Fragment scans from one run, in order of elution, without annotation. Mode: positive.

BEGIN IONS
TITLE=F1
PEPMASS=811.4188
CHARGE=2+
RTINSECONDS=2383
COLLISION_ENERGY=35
1222.461 7
1166.464 5
1165.486 13
1164.433 7
1066.506 5
1065.487 3
995.495 3
802.134 4
793.586 9
789.107 7
788.319 11
737.905 4
736.918 100
728.036 5
722.817 10
680.977 11
680.266 37
666.398 14
END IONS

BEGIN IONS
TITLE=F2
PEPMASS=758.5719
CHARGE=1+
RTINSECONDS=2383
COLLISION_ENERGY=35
741.445 9
726.683 12
722.466 25
696.484 20
617.695 20
616.899 16
603.302 15
596.074 28
573.509 78
553.273 34
502.369 83
496.446 100
492.134 9
478.352 89
477.462 8
443.480 11
355.275 12
353.425 14
END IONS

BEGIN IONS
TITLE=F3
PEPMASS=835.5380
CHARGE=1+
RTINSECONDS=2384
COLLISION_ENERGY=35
825.705 9
819.071 5
818.404 7
817.746 16
817.108 18
804.004 11
802.938 100
795.191 11
794.267 49
785.283 6
753.517 25
752.722 56
743.885 7
738.798 11
697.334 8
696.422 72
683.129 4
682.211 21
END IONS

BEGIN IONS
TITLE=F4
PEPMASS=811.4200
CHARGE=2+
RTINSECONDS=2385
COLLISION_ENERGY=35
1223.503 3
1222.487 5
1166.494 4
1165.493 15
1164.588 5
1066.461 4
1065.590 3
995.423 3
994.494 2
794.520 3
793.579 7
788.520 17
736.968 100
728.068 5
722.991 11
680.969 11
680.246 36
666.243 10
END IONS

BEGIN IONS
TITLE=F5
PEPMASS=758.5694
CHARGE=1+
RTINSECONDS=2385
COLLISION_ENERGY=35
740.722 13
740.068 19
704.081 8
666.515 10
630.855 9
617.527 8
600.657 12
599.466 11
575.550 13
573.511 100
533.642 11
505.830 10
502.264 85
496.214 20
478.404 26
433.990 7
341.316 10
322.034 12
END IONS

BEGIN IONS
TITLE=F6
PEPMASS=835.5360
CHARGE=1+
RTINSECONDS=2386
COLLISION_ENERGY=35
826.341 7
821.252 9
817.977 12
817.225 16
803.929 11
803.012 100
795.130 20
794.275 54
785.485 5
753.713 18
752.760 55
739.084 11
715.272 5
696.343 48
683.028 6
682.392 12
681.760 9
308.067 6
END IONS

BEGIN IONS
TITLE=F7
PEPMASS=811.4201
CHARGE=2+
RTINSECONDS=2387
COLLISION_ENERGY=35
1222.551 6
1221.665 4
1166.510 5
1165.479 17
1164.519 8
1066.468 8
1065.387 4
794.144 8
793.298 5
788.524 22
737.934 5
737.028 100
736.416 21
728.087 4
723.096 16
680.388 57
666.947 5
666.162 12
END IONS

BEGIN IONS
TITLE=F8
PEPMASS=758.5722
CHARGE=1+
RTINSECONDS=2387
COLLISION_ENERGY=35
740.549 7
739.381 8
713.361 9
633.863 9
617.415 15
596.972 13
575.595 14
574.872 25
573.577 100
565.140 15
520.205 25
502.325 29
501.400 8
496.353 46
478.250 16
467.346 10
451.328 7
281.177 9
END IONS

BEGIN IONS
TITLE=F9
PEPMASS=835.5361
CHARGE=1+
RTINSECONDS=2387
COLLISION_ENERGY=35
825.763 12
818.606 5
817.576 19
803.988 9
803.049 100
794.846 20
794.140 38
785.369 5
753.564 27
752.630 54
744.153 6
738.930 20
696.970 7
696.191 46
682.426 26
673.605 8
548.382 6
516.687 5
END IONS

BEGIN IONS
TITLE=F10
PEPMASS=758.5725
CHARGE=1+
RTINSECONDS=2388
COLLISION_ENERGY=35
736.861 16
724.505 8
706.103 17
667.407 22
617.597 6
599.286 7
575.216 19
573.590 31
545.444 15
520.250 30
502.483 100
501.289 8
496.309 70
478.353 42
383.239 5
366.232 10
314.351 31
279.835 9
END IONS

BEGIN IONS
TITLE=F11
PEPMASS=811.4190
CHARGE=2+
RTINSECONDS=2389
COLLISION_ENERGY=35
1222.543 9
1166.504 5
1165.537 16
1164.657 11
1066.439 7
1065.378 5
995.456 5
801.980 4
793.635 13
788.518 19
737.438 34
736.747 100
728.281 5
723.469 4
722.802 13
681.040 12
680.258 61
666.227 13
END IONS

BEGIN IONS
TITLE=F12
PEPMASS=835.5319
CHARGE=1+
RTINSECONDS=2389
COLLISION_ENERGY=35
826.514 7
818.466 12
817.296 22
803.576 40
802.848 100
794.946 20
794.157 30
753.638 18
752.743 72
744.575 4
743.635 5
738.950 14
715.914 4
696.395 39
695.714 19
687.881 8
682.431 30
472.408 8
END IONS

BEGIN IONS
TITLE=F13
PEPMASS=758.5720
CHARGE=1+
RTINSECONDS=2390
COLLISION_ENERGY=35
740.478 13
735.519 6
724.293 6
713.519 5
712.561 5
660.540 23
617.248 44
575.702 6
573.480 100
557.524 8
520.145 4
506.415 10
502.211 71
496.331 58
485.183 4
478.177 40
316.284 9
265.165 4
END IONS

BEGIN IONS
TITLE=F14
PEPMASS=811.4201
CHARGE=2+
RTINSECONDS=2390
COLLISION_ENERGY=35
1222.502 7
1166.539 6
1165.553 16
1164.494 8
1066.477 6
1065.407 4
995.369 3
793.629 7
789.351 3
788.448 20
737.110 100
736.482 19
723.415 4
722.806 9
680.988 15
680.233 48
666.955 5
666.183 8
END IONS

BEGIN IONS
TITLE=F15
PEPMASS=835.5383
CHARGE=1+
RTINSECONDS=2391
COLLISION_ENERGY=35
826.280 8
825.182 4
818.832 5
817.874 6
817.112 6
803.999 13
803.001 100
794.915 23
794.226 33
753.384 18
752.690 40
738.953 5
697.353 11
696.338 41
687.338 6
683.049 5
682.373 12
507.104 4
END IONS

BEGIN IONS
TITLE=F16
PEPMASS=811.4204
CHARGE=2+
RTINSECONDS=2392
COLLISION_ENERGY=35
1222.533 6
1166.443 4
1165.502 14
1164.562 7
1066.492 5
1065.454 4
995.420 3
793.536 7
789.456 3
788.449 20
737.892 4
736.927 100
728.117 5
723.046 10
680.957 12
680.233 38
667.034 3
666.222 10
END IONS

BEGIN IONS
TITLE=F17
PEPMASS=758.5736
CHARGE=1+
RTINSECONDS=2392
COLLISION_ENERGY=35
740.507 11
709.055 31
672.507 38
641.549 5
617.294 12
616.340 12
575.642 7
573.517 40
535.228 19
502.273 70
496.876 6
496.272 100
495.422 18
478.257 41
443.086 13
347.352 18
281.140 23
249.096 6
END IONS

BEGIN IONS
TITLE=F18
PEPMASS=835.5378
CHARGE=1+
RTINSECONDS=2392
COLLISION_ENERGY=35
826.261 8
817.527 25
812.012 4
803.983 8
802.906 100
795.389 4
794.531 27
793.840 5
786.140 5
785.432 3
752.903 52
743.883 8
739.368 11
704.573 5
696.407 32
695.540 13
682.227 19
473.239 5
END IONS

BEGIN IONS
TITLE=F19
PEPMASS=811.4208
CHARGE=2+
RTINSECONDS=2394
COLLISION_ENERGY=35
1222.573 7
1166.430 8
1165.514 20
1164.624 9
1066.496 7
802.057 4
794.183 10
793.322 6
788.498 27
737.457 34
736.760 100
728.018 9
723.132 19
681.436 5
680.493 56
679.780 9
666.875 5
666.176 12
END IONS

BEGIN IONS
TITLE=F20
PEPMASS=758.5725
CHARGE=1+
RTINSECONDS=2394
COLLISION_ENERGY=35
740.280 35
736.505 16
730.425 13
726.525 9
691.519 10
647.472 16
619.151 11
617.216 19
596.422 16
581.867 18
578.227 17
575.409 15
573.356 100
502.118 60
496.395 44
478.387 38
443.110 11
409.436 19
END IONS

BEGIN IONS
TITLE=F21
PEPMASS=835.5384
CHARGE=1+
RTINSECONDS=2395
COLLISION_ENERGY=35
826.486 11
817.982 9
817.284 20
803.101 100
802.473 7
795.051 30
794.149 46
753.980 6
753.375 28
752.681 81
738.940 12
715.670 10
696.874 27
696.148 49
688.391 7
682.628 8
681.818 21
673.270 7
END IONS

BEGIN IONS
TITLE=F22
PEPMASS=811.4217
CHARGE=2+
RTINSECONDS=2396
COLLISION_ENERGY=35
1222.568 7
1221.652 4
1166.505 4
1165.515 18
1164.436 5
1066.498 6
1065.426 5
793.699 9
788.527 18
737.919 5
736.989 100
736.356 13
728.041 5
723.490 4
722.853 14
680.944 15
680.169 45
666.235 11
END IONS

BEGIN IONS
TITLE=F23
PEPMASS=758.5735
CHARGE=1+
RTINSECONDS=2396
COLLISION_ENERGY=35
740.249 88
698.440 9
697.768 14
679.629 13
617.667 26
599.565 22
594.357 16
573.374 100
547.239 11
526.442 22
520.359 18
502.313 85
496.285 100
443.711 27
430.274 11
404.459 9
329.230 14
281.197 13
END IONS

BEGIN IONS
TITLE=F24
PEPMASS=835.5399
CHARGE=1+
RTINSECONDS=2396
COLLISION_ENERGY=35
826.478 12
825.758 5
818.567 6
817.293 8
804.010 16
803.051 100
794.848 9
794.226 32
772.544 7
753.946 5
753.345 16
752.687 51
738.956 10
697.119 10
696.262 42
682.342 15
681.437 5
472.313 5
END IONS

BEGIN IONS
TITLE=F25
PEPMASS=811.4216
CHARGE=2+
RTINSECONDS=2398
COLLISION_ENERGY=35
1222.543 6
1221.496 4
1166.521 5
1165.500 16
1164.471 7
1066.471 7
1065.402 5
995.481 3
793.560 10
788.510 19
737.873 3
736.939 100
727.985 7
723.000 18
681.011 11
680.236 41
667.054 3
666.229 12
END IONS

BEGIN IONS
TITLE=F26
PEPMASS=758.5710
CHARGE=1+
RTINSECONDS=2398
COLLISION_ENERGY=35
740.153 29
732.782 19
692.510 22
683.386 4
644.226 5
617.537 15
607.461 9
599.454 8
575.042 7
573.372 100
513.566 3
502.451 37
496.407 58
478.255 24
384.324 3
330.812 10
END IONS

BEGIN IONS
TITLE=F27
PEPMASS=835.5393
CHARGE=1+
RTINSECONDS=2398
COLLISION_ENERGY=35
826.190 12
818.553 4
817.671 21
804.165 11
802.987 100
794.619 28
793.862 19
789.516 4
785.486 3
754.125 4
753.454 7
752.733 54
739.748 7
738.859 11
696.547 43
695.784 7
682.906 4
682.158 5
END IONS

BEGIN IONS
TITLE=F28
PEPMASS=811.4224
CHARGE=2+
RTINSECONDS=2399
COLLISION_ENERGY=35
1222.501 6
1166.496 4
1165.499 18
1164.570 6
1066.421 7
1065.362 5
995.451 3
802.049 6
793.677 7
788.403 19
737.919 4
736.998 100
736.382 9
728.080 5
722.824 12
680.977 14
680.237 41
666.365 13
END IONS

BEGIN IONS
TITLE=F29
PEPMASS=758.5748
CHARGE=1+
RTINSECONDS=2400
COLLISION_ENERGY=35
740.830 16
737.446 38
722.328 18
692.287 20
646.622 10
618.121 29
617.197 30
579.700 11
575.741 12
573.505 100
502.335 15
496.271 57
478.562 40
443.281 11
423.759 9
365.422 15
359.344 15
281.190 29
END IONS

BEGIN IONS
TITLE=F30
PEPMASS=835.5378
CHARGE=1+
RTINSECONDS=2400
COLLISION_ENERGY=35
826.300 9
818.388 7
817.427 30
803.959 20
802.903 100
795.134 15
794.264 71
753.496 16
752.790 58
739.185 16
696.864 9
696.211 52
683.409 7
682.019 16
673.268 10
554.817 8
472.311 10
455.295 6
END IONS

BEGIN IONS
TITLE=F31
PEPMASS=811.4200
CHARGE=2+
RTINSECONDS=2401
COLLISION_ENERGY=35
1222.599 7
1166.565 7
1165.554 19
1164.651 8
1066.557 7
1065.477 4
995.475 4
793.724 12
788.499 26
737.538 24
736.808 100
727.958 4
723.647 4
722.770 12
681.001 16
680.224 41
667.010 4
666.254 14
END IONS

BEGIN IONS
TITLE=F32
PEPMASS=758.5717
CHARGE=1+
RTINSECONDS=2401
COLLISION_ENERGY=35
740.361 65
738.145 4
700.127 4
660.719 3
660.068 21
641.554 6
617.522 11
586.585 7
573.352 83
542.931 4
502.301 25
478.307 100
461.145 9
459.338 23
319.332 13
277.246 14
END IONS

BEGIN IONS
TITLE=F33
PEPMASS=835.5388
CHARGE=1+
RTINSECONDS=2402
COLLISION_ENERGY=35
826.580 15
825.757 8
817.754 28
816.917 15
808.411 9
803.582 100
802.827 94
800.007 8
794.455 61
754.073 11
752.916 95
739.003 22
697.483 14
696.444 53
687.718 9
682.380 18
548.653 8
473.504 6
END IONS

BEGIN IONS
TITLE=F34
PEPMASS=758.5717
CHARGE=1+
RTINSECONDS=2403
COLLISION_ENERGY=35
741.355 8
740.607 10
695.324 4
660.303 11
638.610 5
623.458 6
617.806 16
573.528 49
561.027 11
513.422 4
502.166 100
499.485 9
496.382 27
478.378 23
411.304 13
400.654 7
311.303 4
281.235 5
END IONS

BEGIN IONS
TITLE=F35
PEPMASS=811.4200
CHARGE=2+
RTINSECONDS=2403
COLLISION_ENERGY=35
1223.651 4
1222.519 10
1166.494 7
1165.524 16
1164.518 11
1066.489 7
1065.425 6
802.184 5
793.680 12
788.422 27
737.464 35
736.775 100
727.837 5
723.562 7
722.814 11
680.995 14
680.216 55
666.521 17
END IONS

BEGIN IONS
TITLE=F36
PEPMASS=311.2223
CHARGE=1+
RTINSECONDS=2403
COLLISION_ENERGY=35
293.213 12
284.048 100
283.000 45
282.151 7
269.962 30
269.064 17
267.999 5
248.005 33
247.003 39
245.996 60
244.984 16
211.073 9
210.165 10
209.073 7
206.053 9
205.049 10
204.030 23
176.986 8
END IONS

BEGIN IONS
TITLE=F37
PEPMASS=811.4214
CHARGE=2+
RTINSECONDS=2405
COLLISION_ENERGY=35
1222.600 8
1221.766 5
1166.614 7
1165.491 17
1164.508 8
1066.478 8
1065.384 4
801.898 4
793.736 11
788.529 25
737.944 5
737.058 100
736.447 19
728.523 4
723.046 19
681.021 16
680.234 46
666.221 14
END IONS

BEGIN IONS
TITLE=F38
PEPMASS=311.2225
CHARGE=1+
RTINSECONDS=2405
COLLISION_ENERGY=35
293.285 13
283.993 100
283.091 73
282.282 11
270.035 35
269.034 19
249.040 7
248.042 42
247.070 46
246.053 75
245.131 23
211.109 13
210.206 11
209.065 8
206.068 9
205.083 10
203.990 33
177.076 10
END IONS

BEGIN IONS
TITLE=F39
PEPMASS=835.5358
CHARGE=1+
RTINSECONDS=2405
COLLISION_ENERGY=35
826.220 13
818.402 21
817.686 19
803.579 38
802.867 100
794.519 71
793.733 7
756.983 5
753.548 41
752.717 77
744.377 7
738.728 13
731.555 6
696.932 17
696.148 42
687.834 9
683.547 7
682.579 16
END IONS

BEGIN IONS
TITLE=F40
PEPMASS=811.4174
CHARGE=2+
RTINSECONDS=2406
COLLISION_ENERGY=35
1222.566 7
1166.509 6
1165.527 16
1164.545 7
1066.458 6
1065.501 6
995.409 3
793.561 8
788.466 19
737.525 22
736.822 100
728.050 6
723.657 3
722.846 10
680.967 15
680.214 49
667.005 5
666.180 13
END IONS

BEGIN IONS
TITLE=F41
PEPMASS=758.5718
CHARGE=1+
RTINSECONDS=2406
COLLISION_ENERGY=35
740.452 20
716.917 11
713.209 11
617.338 31
600.163 13
575.526 21
573.467 100
546.383 18
502.270 58
496.360 61
478.572 25
477.899 15
437.444 28
435.295 25
429.269 12
346.335 10
281.137 16
237.956 20
END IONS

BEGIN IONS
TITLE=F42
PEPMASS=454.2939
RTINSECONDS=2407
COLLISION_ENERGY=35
436.179 100
393.170 5
313.284 85
282.234 3
END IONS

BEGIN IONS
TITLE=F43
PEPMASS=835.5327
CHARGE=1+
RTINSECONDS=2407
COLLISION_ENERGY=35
826.026 24
818.190 16
817.468 22
804.014 15
803.013 100
794.503 76
789.020 7
785.621 6
772.933 6
753.455 25
752.592 52
744.324 7
739.242 10
738.591 13
696.433 81
687.835 5
683.412 7
682.505 21
END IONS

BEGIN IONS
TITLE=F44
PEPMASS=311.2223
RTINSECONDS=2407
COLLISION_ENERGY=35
293.321 10
284.090 100
282.995 62
282.005 6
270.012 36
268.933 19
248.038 30
247.044 42
246.055 60
245.168 22
226.779 7
211.137 6
210.045 11
209.104 9
206.014 12
205.055 8
204.066 21
177.101 9
END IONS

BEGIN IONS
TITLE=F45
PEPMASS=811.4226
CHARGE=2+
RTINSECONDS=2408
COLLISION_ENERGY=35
1222.493 9
1221.485 4
1166.573 7
1165.532 21
1164.537 10
1066.493 9
1065.415 6
995.491 6
793.668 13
789.045 10
788.306 17
737.476 37
736.786 100
727.765 4
723.529 4
722.826 15
680.404 75
666.412 19
END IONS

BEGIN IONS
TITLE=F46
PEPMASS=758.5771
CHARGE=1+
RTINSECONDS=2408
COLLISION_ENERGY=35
740.402 35
713.203 5
679.650 12
660.711 6
654.094 5
647.472 12
617.497 31
616.628 7
589.385 3
586.315 7
573.328 40
520.165 33
511.980 11
503.189 4
502.462 100
498.297 5
496.343 68
478.420 20
END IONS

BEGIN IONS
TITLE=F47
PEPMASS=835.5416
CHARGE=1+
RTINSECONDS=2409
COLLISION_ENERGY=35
826.388 14
825.761 14
818.085 16
817.264 18
812.811 5
803.532 50
802.785 100
794.988 28
794.200 63
753.449 37
752.745 53
744.100 9
739.153 20
738.277 5
696.429 82
682.301 41
571.515 7
555.241 6
END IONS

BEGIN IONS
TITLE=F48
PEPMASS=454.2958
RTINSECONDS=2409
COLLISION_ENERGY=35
437.791 2
436.854 1
436.073 100
394.360 4
393.149 4
389.324 2
368.325 1
362.430 2
336.392 3
327.282 2
319.245 1
314.703 2
313.388 95
294.069 2
281.767 2
244.085 1
177.124 2
168.162 2
END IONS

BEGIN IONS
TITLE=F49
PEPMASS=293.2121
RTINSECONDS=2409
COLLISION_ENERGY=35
275.214 100
257.279 7
239.250 4
237.129 2
229.276 1
223.137 2
185.146 2
173.216 1
171.156 6
165.125 7
163.175 1
151.150 1
149.188 2
145.141 1
125.061 1
123.108 2
107.133 3
105.044 1
END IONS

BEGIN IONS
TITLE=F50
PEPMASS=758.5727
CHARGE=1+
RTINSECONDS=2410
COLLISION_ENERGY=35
740.374 60
660.594 36
617.754 9
617.081 36
599.794 31
581.693 13
573.300 38
560.546 25
559.502 15
502.462 100
499.382 9
496.356 74
495.539 7
478.441 41
466.326 41
463.313 21
432.947 25
249.977 13
END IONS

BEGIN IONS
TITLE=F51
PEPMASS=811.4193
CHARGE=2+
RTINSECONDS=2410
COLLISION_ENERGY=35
1222.575 5
1221.735 4
1166.548 7
1165.508 13
1164.548 7
1066.394 5
1065.396 3
995.453 3
794.021 6
788.447 14
738.028 4
736.909 100
728.056 4
722.867 10
681.006 10
680.224 42
666.893 4
666.160 8
END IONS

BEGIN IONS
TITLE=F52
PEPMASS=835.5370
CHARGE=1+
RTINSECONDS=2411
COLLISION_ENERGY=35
826.378 6
825.687 4
817.567 5
809.476 4
804.124 4
803.053 100
795.126 10
794.321 34
753.929 5
752.952 57
738.675 11
697.020 7
696.242 35
683.103 6
682.311 8
681.702 4
554.132 5
472.456 4
END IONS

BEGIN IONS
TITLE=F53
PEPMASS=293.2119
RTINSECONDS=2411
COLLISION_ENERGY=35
275.217 100
257.233 7
239.279 3
237.130 4
223.191 3
185.053 2
171.154 7
169.137 1
165.178 9
163.100 2
159.054 2
149.128 2
125.135 1
117.099 1
109.105 2
107.130 3
95.073 2
91.099 2
END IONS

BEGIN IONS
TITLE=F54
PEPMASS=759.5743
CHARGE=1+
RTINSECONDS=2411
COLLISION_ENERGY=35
741.302 86
712.996 29
700.953 39
688.058 57
618.546 19
601.269 24
588.465 22
574.379 64
533.423 47
503.261 22
502.538 90
496.552 100
481.328 21
479.429 27
478.287 45
447.504 27
403.710 30
296.963 28
END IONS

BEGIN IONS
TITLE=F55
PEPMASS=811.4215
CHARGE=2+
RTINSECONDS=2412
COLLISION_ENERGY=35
1222.575 9
1221.562 4
1166.552 5
1165.510 21
1164.505 8
1066.525 7
1065.493 5
794.113 4
793.325 4
789.134 6
788.365 17
737.484 27
736.765 100
728.213 6
722.936 19
680.564 46
679.924 15
666.494 13
END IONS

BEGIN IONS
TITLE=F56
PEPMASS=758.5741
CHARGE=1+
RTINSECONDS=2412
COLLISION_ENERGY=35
740.556 27
705.306 8
700.821 10
663.958 7
617.791 45
616.763 18
573.370 100
571.011 11
547.736 30
509.889 10
502.306 32
496.392 71
478.489 32
433.468 37
380.111 17
281.095 26
272.079 19
223.047 11
END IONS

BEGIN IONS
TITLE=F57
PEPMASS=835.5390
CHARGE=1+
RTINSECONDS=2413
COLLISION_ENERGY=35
826.082 14
818.453 5
817.640 30
809.455 11
803.683 35
802.899 100
794.942 20
794.203 67
753.446 13
752.764 66
739.458 9
738.699 11
697.600 7
696.840 34
696.185 67
682.248 21
472.269 7
456.270 5
END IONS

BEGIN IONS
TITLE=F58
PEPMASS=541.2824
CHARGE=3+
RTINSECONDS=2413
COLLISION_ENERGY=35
808.398 1
737.441 3
736.516 100
680.029 4
626.244 2
582.734 2
525.673 6
524.738 1
519.353 1
509.727 10
497.951 5
491.326 12
482.161 1
456.274 2
404.905 1
END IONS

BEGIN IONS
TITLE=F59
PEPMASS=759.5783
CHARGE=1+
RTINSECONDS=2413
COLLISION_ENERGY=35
741.415 28
733.049 29
712.678 36
660.824 20
615.314 16
605.391 36
576.341 26
574.445 100
561.048 19
513.402 15
503.407 43
502.436 65
496.551 23
479.481 38
423.730 12
394.956 27
250.939 22
239.192 14
END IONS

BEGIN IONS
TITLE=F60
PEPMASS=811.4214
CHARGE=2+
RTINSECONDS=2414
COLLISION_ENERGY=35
1222.475 9
1221.445 4
1166.498 7
1165.521 20
1164.431 8
1066.441 9
1065.454 4
995.387 3
794.486 3
793.706 11
788.525 24
737.435 34
736.774 100
728.211 5
722.958 16
681.040 17
680.191 45
666.335 19
END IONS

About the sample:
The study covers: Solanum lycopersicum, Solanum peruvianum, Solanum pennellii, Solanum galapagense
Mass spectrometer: LTQ-FT (Thermo Fisher Scientific)
Sample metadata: cultivar: LA1777; tissue: fruit; organism: Solanum habrochaites
Project: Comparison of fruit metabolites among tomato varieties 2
